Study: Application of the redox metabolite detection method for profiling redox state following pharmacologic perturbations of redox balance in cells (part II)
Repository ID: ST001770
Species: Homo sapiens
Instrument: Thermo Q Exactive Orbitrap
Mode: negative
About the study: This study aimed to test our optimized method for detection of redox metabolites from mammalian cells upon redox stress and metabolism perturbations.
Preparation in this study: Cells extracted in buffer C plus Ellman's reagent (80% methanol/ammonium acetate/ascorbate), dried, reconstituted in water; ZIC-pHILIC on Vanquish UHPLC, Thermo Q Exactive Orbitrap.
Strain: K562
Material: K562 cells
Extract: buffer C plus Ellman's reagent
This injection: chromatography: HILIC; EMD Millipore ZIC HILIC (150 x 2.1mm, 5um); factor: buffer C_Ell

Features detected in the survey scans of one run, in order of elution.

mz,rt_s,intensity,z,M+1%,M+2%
296.083,167,2.4e5,-,-,-
144.030,167,1.6e5,-,-,-
248.973,167,9.5e4,-,-,-
121.998,167,6.9e4,-,-,-
318.065,167,6.4e4,-,-,-
244.986,167,5.8e4,-,-,-
253.061,168,2.0e5,-,-,-
161.990,169,8.4e5,1,9,-
174.102,169,3.6e5,-,-,-
72.009,169,2.2e5,-,-,-
170.009,169,1.7e5,-,-,-
284.957,169,1.6e5,-,-,-
188.939,169,1.4e5,-,-,-
84.009,169,1.2e5,-,-,-
149.991,169,1.0e5,-,-,-
220.019,169,8.9e4,-,-,-
112.986,169,7.5e4,-,-,-
344.036,169,6.5e4,-,-,-
310.003,170,7.5e4,-,-,-
122.003,171,5.8e5,-,-,-
129.044,171,2.3e5,-,-,-
209.046,171,1.3e5,-,-,-
407.002,171,1.3e5,1,35,-
192.013,171,8.7e4,-,-,-
168.050,171,8.1e4,-,-,-
207.139,171,8.0e4,-,-,-
94.993,171,7.6e4,-,-,-
745.561,171,7.4e4,-,-,-
114.934,171,7.3e4,-,-,-
516.182,171,6.8e4,-,-,-
249.150,171,5.9e4,-,-,-
182.010,171,5.9e4,-,-,-
101.061,173,6.7e5,1,10,-
188.093,173,2.5e5,-,-,-
150.002,173,2.4e5,-,-,-
133.995,173,1.8e5,-,-,-
172.073,173,1.2e5,-,-,-
78.011,173,1.0e5,-,-,-
100.040,173,7.7e4,-,-,-
242.013,173,7.4e4,-,-,-
121.998,173,7.0e4,-,-,-
157.051,173,6.8e4,-,-,-
103.999,173,6.6e4,-,-,-
167.005,173,5.8e4,-,-,-
143.108,175,7.3e5,-,-,-
468.954,175,6.9e5,1,19,10
397.948,175,4.1e5,-,-,-
188.986,175,3.1e5,-,-,-
168.082,175,1.6e5,-,-,-
122.968,175,1.5e5,-,-,-
156.067,175,1.4e5,-,-,-
90.971,175,8.5e4,-,-,-
196.025,175,8.1e4,-,-,-
169.087,175,7.7e4,-,-,-
434.071,175,6.7e4,-,-,-
123.999,175,6.4e4,-,-,-
179.006,175,6.2e4,-,-,-
125.036,177,5.6e5,-,-,-
190.055,177,3.2e5,-,-,-
134.061,177,3.1e5,-,-,-
122.007,177,1.9e5,-,-,-
149.000,177,1.6e5,-,-,-
262.975,177,1.3e5,-,-,-
224.986,177,1.0e5,-,-,-
206.047,177,9.7e4,-,-,-
151.993,177,9.7e4,-,-,-
218.985,177,9.5e4,-,-,-
873.677,177,8.8e4,-,-,-
133.087,177,8.4e4,-,-,-
152.035,177,7.0e4,-,-,-
424.023,177,6.1e4,-,-,-
81.046,180,6.5e5,-,-,-
465.073,180,3.3e5,1,19,-
188.036,180,2.4e5,-,-,-
328.152,180,2.1e5,1,20,-
200.033,180,1.0e5,-,-,-
97.983,180,9.4e4,-,-,-
167.989,180,9.3e4,-,-,-
423.124,180,8.8e4,-,-,-
255.051,180,7.2e4,-,-,-
121.041,182,9.5e5,1,7,-
149.994,182,1.6e5,-,-,-
442.933,182,1.2e5,1,28,20
306.965,182,1.2e5,-,-,-
219.969,182,9.1e4,-,-,-
241.083,182,8.8e4,-,-,-
161.046,182,7.4e4,-,-,-
137.036,182,7.3e4,-,-,-
213.186,182,6.8e4,-,-,-
139.023,182,6.7e4,-,-,-
324.949,182,6.5e4,-,-,-
371.017,182,6.4e4,-,-,-
273.091,182,6.2e4,-,-,-
222.971,182,5.8e4,-,-,-
368.966,183,5.9e4,-,-,-
366.970,184,6.4e5,-,-,-
224.978,184,4.4e5,-,-,-
179.000,184,2.6e5,-,-,-
122.033,184,1.5e5,-,-,-
149.001,184,1.5e5,-,-,-
